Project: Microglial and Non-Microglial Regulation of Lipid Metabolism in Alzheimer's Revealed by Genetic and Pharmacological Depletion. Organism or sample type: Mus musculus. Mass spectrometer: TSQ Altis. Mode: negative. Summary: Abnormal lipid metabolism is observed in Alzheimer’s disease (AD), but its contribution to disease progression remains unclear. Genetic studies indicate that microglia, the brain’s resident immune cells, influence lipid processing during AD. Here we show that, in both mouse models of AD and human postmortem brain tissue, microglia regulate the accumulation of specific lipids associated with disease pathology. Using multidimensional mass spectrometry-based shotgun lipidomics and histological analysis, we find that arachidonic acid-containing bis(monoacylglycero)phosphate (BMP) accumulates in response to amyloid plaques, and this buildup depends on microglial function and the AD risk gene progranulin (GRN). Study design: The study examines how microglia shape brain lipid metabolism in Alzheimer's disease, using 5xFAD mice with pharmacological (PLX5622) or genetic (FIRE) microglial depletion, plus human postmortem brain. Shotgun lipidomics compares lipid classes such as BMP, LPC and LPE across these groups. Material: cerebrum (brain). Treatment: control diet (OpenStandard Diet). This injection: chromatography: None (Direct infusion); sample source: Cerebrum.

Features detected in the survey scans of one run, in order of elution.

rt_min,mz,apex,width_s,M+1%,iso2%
0.41,948.4,4.1e4,9,-,-
0.41,998.0,3.1e4,4,-,-
0.42,815.8,1.0e5,4,-,-
0.42,597.0,6.7e4,4,-,-
0.42,567.1,6.4e4,3,-,-
0.42,902.1,5.4e4,7,-,-
0.42,528.5,3.2e4,6,-,-
0.43,726.0,1.1e5,5,-,-
0.43,944.2,7.8e4,2,-,-
0.43,656.4,7.3e4,5,-,-
0.43,855.4,7.0e4,6,-,-
0.43,996.5,5.8e4,4,-,-
0.43,991.5,5.1e4,4,-,-
0.43,931.5,5.0e4,4,-,-
0.43,608.9,5.0e4,3,-,-
0.43,654.7,4.9e4,5,-,-
0.43,914.5,4.9e4,14,-,-
0.43,930.0,4.2e4,4,-,-
0.43,958.0,3.0e4,3,-,-
0.43,712.3,1.1e5,9,-,-
0.43,685.4,9.3e4,6,-,-
0.43,826.1,8.0e4,5,-,-
0.43,827.1,7.5e4,2,-,-
0.43,935.0,6.4e4,4,-,-
0.43,949.5,5.8e4,3,-,-
0.43,620.8,5.5e4,14,-,-
0.43,663.6,4.9e4,3,-,-
0.43,530.0,3.3e4,5,-,-
0.44,669.8,1.9e5,3,-,-
0.44,798.4,1.3e5,4,-,-
0.44,599.5,1.2e5,3,-,-
0.44,667.3,9.7e4,7,-,-
0.44,577.5,6.3e4,3,-,-
0.44,992.3,6.1e4,3,-,-
0.44,633.0,5.9e4,4,-,-
0.44,941.0,5.7e4,2,-,-
0.44,951.7,5.5e4,11,-,-
0.44,976.4,5.4e4,2,-,-
0.44,985.9,5.0e4,6,-,-
0.45,866.6,3.9e5,2,-,-
0.45,868.6,2.4e5,4,72,-
0.45,870.5,1.8e5,2,79,-
0.45,872.5,1.6e5,3,66,-
0.45,719.8,1.1e5,9,-,-
0.45,737.9,1.0e5,5,-,-
0.45,523.2,7.6e4,4,-,-
0.45,604.7,6.8e4,9,-,-
0.45,874.2,6.8e4,7,-,-
0.45,900.3,6.5e4,3,-,-
0.45,912.9,5.1e4,4,-,-
0.45,973.4,4.8e4,10,-,-
0.46,810.7,1.6e5,3,-,-
0.46,923.4,6.7e4,10,-,-
0.46,979.0,4.0e4,4,-,-
0.47,680.3,9.0e4,4,-,-
0.47,983.1,5.4e4,3,-,-
0.47,984.6,5.4e4,3,-,-
